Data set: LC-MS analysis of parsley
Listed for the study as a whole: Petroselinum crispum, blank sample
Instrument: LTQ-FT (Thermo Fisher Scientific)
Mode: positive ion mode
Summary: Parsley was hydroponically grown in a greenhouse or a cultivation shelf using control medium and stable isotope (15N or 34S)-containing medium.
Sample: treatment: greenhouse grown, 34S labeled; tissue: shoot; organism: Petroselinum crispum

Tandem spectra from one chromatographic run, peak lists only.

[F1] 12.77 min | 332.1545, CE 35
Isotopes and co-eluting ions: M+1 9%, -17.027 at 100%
[121.9686 78; 138.0927 69; 142.1141 111; 153.0078 1000; 168.9376 576; 170.0789 216; 174.1626 41; 204.1792 65; 235.9821 65; 241.9106 147; 243.9362 176; 253.8575 60; 257.0952 207; 264.2841 60; 266.2706 65; 286.3221 88; 287.1286 101; 296.1249 78; 300.0658 65; 315.2336 152]

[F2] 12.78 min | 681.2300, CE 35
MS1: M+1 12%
[255.2572 31; 324.0137 19; 324.7855 24; 337.1941 23; 338.8026 55; 369.2112 11; 429.1776 23; 443.1877 117; 472.9695 24; 483.3680 21; 486.5636 36; 487.1868 18; 498.8883 31; 503.2464 19; 509.1362 67; 509.9400 37; 518.3711 216; 519.0662 121; 524.4515 21; 543.2680 1000; 545.1824 47; 564.1485 29; 590.3463 60; 591.2559 31; 617.7751 86]

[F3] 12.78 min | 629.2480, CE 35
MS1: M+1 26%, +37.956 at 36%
[191.0061 328; 260.9116 36; 263.1996 48; 268.0273 51; 285.0943 743; 287.0716 260; 288.7966 58; 296.7464 97; 315.0612 1000; 352.9710 37; 375.7161 174; 377.4639 54; 383.1050 229; 427.0522 45; 462.8226 64; 479.0370 122; 509.1537 145; 528.3422 163; 567.4645 90; 582.9553 73; 611.3726 55]

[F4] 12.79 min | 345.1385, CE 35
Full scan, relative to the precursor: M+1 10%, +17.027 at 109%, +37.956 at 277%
[104.0165 13; 122.8442 13; 147.0452 99; 164.9240 104; 173.0447 11; 182.9450 1000; 195.0916 19; 213.1235 20; 218.1003 12; 244.0117 20; 254.1518 25; 282.1967 22; 284.2993 12; 297.1915 17; 299.2690 19; 301.0193 29; 309.8250 49; 327.1327 243; 328.0195 22]

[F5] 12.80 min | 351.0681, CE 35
[109.0131 126; 112.1261 90; 147.0860 135; 161.0331 314; 175.1840 154; 186.0959 132; 188.9513 132; 204.8839 133; 216.9427 287; 218.8106 1000; 221.2512 204; 227.0003 112; 267.1363 97; 269.9228 98; 286.9364 97; 287.9901 90; 307.1467 174; 321.2592 105; 323.1064 76; 333.0886 280; 337.0213 104]

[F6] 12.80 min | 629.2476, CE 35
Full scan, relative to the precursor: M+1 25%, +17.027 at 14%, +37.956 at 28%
[191.1540 38; 194.9572 35; 285.0249 845; 286.9812 319; 288.9849 20; 297.1273 121; 315.0355 1000; 316.9365 43; 326.7543 28; 353.1943 149; 367.0744 61; 383.1311 149; 446.4700 38; 483.0399 58; 528.4428 195; 544.2275 83; 562.8661 58; 593.1811 53; 611.5325 20]

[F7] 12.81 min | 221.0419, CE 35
[104.1092 65; 104.9080 188; 112.9955 1000; 121.9835 309; 123.1024 400; 126.9416 25; 135.0517 21; 137.0885 24; 143.0501 24; 146.8768 38; 149.0346 37; 151.0923 44; 153.1553 24; 156.8853 54; 161.1889 90; 165.0915 58; 166.9905 62; 174.0139 52; 175.1266 80; 177.1307 40; 179.0523 92; 183.8471 46; 185.0597 138; 191.9753 53; 193.0669 201; 202.1256 158; 203.0962 656; 204.0679 29]

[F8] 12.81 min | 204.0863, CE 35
[59.9348 216; 69.9271 48; 83.9774 34; 84.9876 55; 88.0568 60; 95.9307 109; 96.9587 30; 102.0166 51; 114.0074 769; 115.1042 84; 116.0295 117; 125.9635 367; 127.0652 42; 132.9913 130; 134.1159 66; 138.0358 144; 143.9958 185; 145.0542 210; 150.0099 61; 155.9527 155; 158.0228 1000; 159.0425 32; 161.9402 43; 167.9704 699; 172.1756 343; 173.0404 209; 185.9964 497; 187.0775 72]

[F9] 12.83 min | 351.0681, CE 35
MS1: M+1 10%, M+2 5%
[109.0601 216; 126.9119 954; 139.9724 138; 152.0347 164; 165.0494 368; 177.1547 151; 186.2376 453; 189.1699 582; 219.2027 1000; 256.9211 190; 269.1096 177; 299.3150 445; 307.3338 216; 314.3152 297; 315.3165 154; 324.3257 232; 332.0591 648; 333.0568 946]

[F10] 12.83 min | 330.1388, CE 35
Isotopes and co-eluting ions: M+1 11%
[109.9904 25; 114.9790 32; 155.9944 81; 183.0841 12; 198.0667 35; 241.0139 17; 255.1634 11; 257.7933 56; 258.9195 216; 284.2649 20; 285.2754 17; 294.2727 216; 295.0332 1000; 312.2625 285; 312.9197 120]

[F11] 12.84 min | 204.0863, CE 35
[59.8865 219; 69.9604 28; 84.9913 64; 87.9363 43; 95.9172 102; 97.0563 27; 101.9566 35; 113.9229 758; 115.0435 72; 115.9415 69; 116.9886 30; 125.9118 406; 127.0322 73; 133.0416 115; 134.0654 43; 138.0346 176; 143.9688 200; 145.0476 222; 149.9468 35; 156.0013 183; 158.0749 1000; 159.1114 53; 162.0989 46; 168.0183 616; 172.0982 324; 173.1452 182; 185.9764 533; 187.0500 68]

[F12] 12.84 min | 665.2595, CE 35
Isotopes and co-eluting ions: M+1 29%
[288.7323 89; 321.1678 14; 323.1696 349; 324.9210 305; 340.3404 13; 342.7676 37; 349.1049 29; 390.1563 36; 391.0083 27; 397.1726 19; 403.2604 45; 468.7486 20; 484.2493 11; 484.9813 49; 501.4061 24; 502.8871 1000; 504.8990 24; 527.2300 33; 533.2427 33; 609.4748 24; 646.7581 28]

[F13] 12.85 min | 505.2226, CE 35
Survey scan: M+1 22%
[160.9140 1000; 182.9677 58; 202.2392 28; 291.0834 14; 313.3062 14; 322.9118 90; 339.0284 14; 342.2342 89; 342.9222 48; 349.2202 38; 369.0958 56; 376.3914 24; 388.7697 24; 402.8769 11; 477.0704 19; 487.2039 79]

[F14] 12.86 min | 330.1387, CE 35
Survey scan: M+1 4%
[114.9405 37; 155.9877 81; 241.0061 11; 254.8040 13; 259.1091 70; 276.7855 17; 284.2476 18; 292.9620 15; 295.0542 1000; 311.2650 28]

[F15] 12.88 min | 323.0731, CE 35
[102.9653 376; 105.0912 125; 120.1246 210; 126.0475 189; 129.0432 151; 160.0711 327; 161.0971 452; 179.0081 152; 185.8566 551; 205.0155 132; 211.1911 105; 218.0235 99; 227.2861 309; 237.0808 105; 249.0397 101; 251.0325 93; 257.0101 216; 261.1613 132; 261.9783 147; 263.1336 502; 267.2496 114; 273.1305 138; 286.3030 112; 287.1447 177; 294.8012 112; 304.2266 480; 305.1960 1000; 306.0732 370]

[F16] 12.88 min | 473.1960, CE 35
[161.0079 1000; 203.1416 14; 251.9564 26; 309.0651 79; 310.1299 16; 311.0306 59; 316.1674 26; 317.2165 29; 327.1384 24; 337.1602 222; 351.0040 21; 352.2214 29; 367.9567 21; 382.9272 36; 384.9905 19; 413.1153 29; 414.4019 18; 455.0478 123; 455.7506 18]

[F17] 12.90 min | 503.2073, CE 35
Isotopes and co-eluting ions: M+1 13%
[161.0507 1000; 307.1329 23; 309.3690 13; 321.1250 35; 323.2214 53; 340.2179 28; 349.1891 20; 367.1139 72; 374.1760 17; 395.0736 12; 420.8629 11; 485.0372 37]

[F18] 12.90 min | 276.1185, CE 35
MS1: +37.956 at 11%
[83.9632 16; 101.0468 12; 129.9085 324; 146.9600 1000; 259.1173 26]

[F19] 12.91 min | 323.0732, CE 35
[120.1537 211; 141.1108 97; 145.9922 81; 146.8918 90; 160.9841 103; 177.1710 65; 186.2077 64; 202.0884 77; 204.8547 197; 215.2556 138; 217.2079 161; 232.2328 113; 243.8964 101; 245.2058 40; 262.1474 84; 277.1430 60; 280.1143 89; 286.0863 77; 288.0337 154; 295.1213 390; 304.0418 394; 305.0989 1000; 321.0096 133]

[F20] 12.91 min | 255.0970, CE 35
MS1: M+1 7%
[122.9484 1000]

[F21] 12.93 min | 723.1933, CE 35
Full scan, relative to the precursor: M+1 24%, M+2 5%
[219.0208 896; 380.9514 1000; 533.3015 903; 704.0453 444; 705.1014 483]

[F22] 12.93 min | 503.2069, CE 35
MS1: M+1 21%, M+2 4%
[161.0674 1000; 176.9716 36; 323.2352 30; 324.9470 37; 347.4145 23; 353.9054 12; 373.9870 18; 485.0722 53]

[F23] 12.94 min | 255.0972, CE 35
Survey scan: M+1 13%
[122.9325 1000]

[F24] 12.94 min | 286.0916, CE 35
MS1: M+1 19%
[123.9077 1000]

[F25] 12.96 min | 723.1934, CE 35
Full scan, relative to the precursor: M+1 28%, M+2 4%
[441.1144 1000; 453.3721 218; 543.0452 311]

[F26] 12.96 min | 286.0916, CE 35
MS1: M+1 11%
[123.9188 1000]

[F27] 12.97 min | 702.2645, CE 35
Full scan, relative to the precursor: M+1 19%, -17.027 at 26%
[446.8414 1000; 540.0516 393]

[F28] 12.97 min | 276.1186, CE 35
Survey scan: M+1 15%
[83.9058 14; 129.9408 299; 146.9614 1000; 259.0764 23]

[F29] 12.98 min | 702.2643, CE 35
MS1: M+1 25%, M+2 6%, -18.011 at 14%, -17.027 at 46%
[348.2345 851; 539.1934 591; 540.4103 1000]

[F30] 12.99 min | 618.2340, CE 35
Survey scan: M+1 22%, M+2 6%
[276.2350 540; 456.4485 1000; 600.4457 581]
